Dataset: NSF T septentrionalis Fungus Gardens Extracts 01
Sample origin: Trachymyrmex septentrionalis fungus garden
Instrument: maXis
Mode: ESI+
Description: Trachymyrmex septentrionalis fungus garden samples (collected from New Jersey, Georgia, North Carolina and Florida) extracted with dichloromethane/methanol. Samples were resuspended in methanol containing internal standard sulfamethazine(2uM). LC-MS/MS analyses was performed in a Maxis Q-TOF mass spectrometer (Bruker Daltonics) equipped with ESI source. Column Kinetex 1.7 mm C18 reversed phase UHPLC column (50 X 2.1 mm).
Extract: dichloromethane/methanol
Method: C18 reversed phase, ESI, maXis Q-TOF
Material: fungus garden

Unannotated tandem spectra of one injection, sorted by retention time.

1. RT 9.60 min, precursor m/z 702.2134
563.4968	23
371.2307	24
359.0316	40
356.0703	45
355.0682	100
341.0142	23
299.0606	54
285.0113	52
225.0453	18
223.0611	44

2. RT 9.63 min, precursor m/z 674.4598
674.4594	100
671.4481	19
477.3195	19
421.2520	43
391.2791	40
335.2214	48
312.1430	19
295.1368	20
294.1300	39
293.1735	21

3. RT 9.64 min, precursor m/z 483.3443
483.3421	100
469.3197	11
468.3192	50
466.4320	12
438.3411	11
437.3427	62
268.2215	10
243.0650	10
183.1196	16
171.0507	12

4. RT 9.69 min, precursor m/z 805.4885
731.4258	27
620.2973	23
528.3053	38
527.3023	94
472.2480	41
471.2366	93
416.1809	41
415.1751	100
311.1131	28
184.0695	21

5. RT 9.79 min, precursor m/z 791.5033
789.5320	29
788.5477	31
727.5165	19
450.1545	31
449.1538	100
431.1479	22
417.1278	18
389.1354	26
376.1192	15
375.1251	43

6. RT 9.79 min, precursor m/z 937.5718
937.5690	100
935.7306	29
935.5724	26
934.5763	21
933.5840	18
920.5671	20
659.2690	24
641.2752	23
640.2871	58
554.2515	45

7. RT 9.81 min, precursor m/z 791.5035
789.5447	55
788.5294	41
787.5298	81
729.5188	40
728.5224	66
493.3909	41
449.1575	100
417.1277	69
389.1384	59
375.1168	40

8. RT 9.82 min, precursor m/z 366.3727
366.3701	100
349.3449	42
348.3563	26
332.3445	17
331.3340	27
284.2968	41
275.2733	19
268.2582	22
235.2420	20
191.1784	37

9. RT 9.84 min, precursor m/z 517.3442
419.2413	11
364.1729	8
363.1728	99
309.1125	11
308.1112	22
307.1086	100
252.0458	6
251.0452	28
239.1790	6
225.1494	7

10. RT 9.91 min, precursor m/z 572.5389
572.5374	100
570.4705	27
553.4687	14
552.4615	36
535.4598	13
459.1819	13
432.3595	13
285.2213	14
233.1483	13
176.0900	14

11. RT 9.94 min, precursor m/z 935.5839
933.5596	21
917.5673	21
658.3005	31
657.2914	54
656.2787	15
641.2852	13
640.2823	49
639.2789	100
638.2729	13
565.2355	13

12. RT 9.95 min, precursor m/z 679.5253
679.5276	12
596.4664	13
595.4728	22
521.3928	32
483.3416	16
465.3382	15
409.2661	22
392.2635	36
391.2587	100
279.1353	18

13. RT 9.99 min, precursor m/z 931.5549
931.5593	11
917.5797	11
657.2867	52
656.2874	15
654.2638	15
653.2593	40
640.2793	14
639.2822	100
566.2523	22
565.2464	45

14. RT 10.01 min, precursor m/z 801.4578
801.4576	90
741.5443	11
594.2769	38
593.2773	100
592.2665	43
534.2501	20
533.2534	70
492.1750	11
311.1103	12
305.1518	11

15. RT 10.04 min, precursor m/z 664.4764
664.4769	100
622.4653	6
553.3599	13
552.3516	50
492.3313	16
440.2249	8
396.2316	6
380.2032	9
278.1337	9
260.1208	6

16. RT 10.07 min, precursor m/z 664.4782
664.4770	100
662.4938	25
604.4643	11
553.3525	18
552.3522	73
492.3247	11
440.2251	10
380.2064	19
334.2020	9
262.1451	13

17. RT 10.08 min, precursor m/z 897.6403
624.2504	10
623.2499	100
622.2326	9
605.2415	29
545.2153	9
540.2467	25
539.2410	25
407.1909	13
406.1857	40
388.1765	15

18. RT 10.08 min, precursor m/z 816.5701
816.5615	100
815.0400	15
814.5516	17
813.6262	7
756.5388	12
334.1637	9
284.1170	7
283.1164	40
281.1005	9
265.1054	8

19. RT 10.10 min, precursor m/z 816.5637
816.5594	100
815.0353	8
814.5446	20
756.5475	5
647.5033	7
557.3428	5
387.2369	5
284.1202	6
283.1171	25
281.1003	7

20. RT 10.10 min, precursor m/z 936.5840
936.5976	21
934.5674	26
933.5818	16
657.2891	40
640.2722	36
639.2721	100
607.2601	17
601.5200	19
337.2759	22
313.2714	17

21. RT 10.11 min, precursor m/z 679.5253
679.5203	29
595.4720	40
521.3884	24
483.3449	21
465.3309	75
409.2724	18
391.2591	100
353.2042	18
335.1979	31
279.1331	23

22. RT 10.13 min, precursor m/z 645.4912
470.3499	11
469.3501	16
397.2934	12
378.2299	24
337.2333	74
309.2017	56
266.1830	12
265.1762	54
193.1191	57
177.0877	100

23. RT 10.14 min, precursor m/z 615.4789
497.3862	10
470.3570	7
469.3496	17
338.2368	10
337.2345	45
309.2031	26
304.1152	8
265.1801	6
193.1192	45
177.0880	100

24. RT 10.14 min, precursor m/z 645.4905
406.2256	32
378.2232	60
350.1602	45
337.2322	100
309.1982	74
304.1552	47
286.1403	98
265.1758	60
193.1177	69
177.0872	97

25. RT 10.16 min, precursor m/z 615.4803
470.3542	15
469.3449	39
433.3063	15
337.2368	69
309.2025	25
241.0723	36
223.0632	18
195.0632	51
193.1188	65
177.0877	100

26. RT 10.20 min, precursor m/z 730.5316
730.5214	100
728.5040	12
618.3941	10
281.1024	8
257.1091	9
255.0856	8
239.0914	27
237.0750	9
221.0773	8
195.1029	10

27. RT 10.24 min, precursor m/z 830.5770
830.5756	100
828.5582	11
771.5657	5
770.5553	15
768.5274	4
718.4431	4
352.1730	4
335.1674	5
334.1649	14
297.1368	3

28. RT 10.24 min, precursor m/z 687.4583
409.1625	18
378.1359	25
377.1335	43
345.1110	88
317.1124	100
313.0782	66
296.1214	12
295.1178	14
295.0817	16
257.0939	45

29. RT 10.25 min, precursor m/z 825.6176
823.5811	8
353.1817	6
352.1758	13
335.1687	22
334.1648	100
332.1475	15
316.1520	8
306.1711	10
283.1147	6
260.1631	9

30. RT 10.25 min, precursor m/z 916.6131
916.6130	100
914.5938	8
856.5928	7
639.2812	10
607.2542	9
591.2579	6
552.2637	6
551.2645	20
379.1933	7
378.1923	10
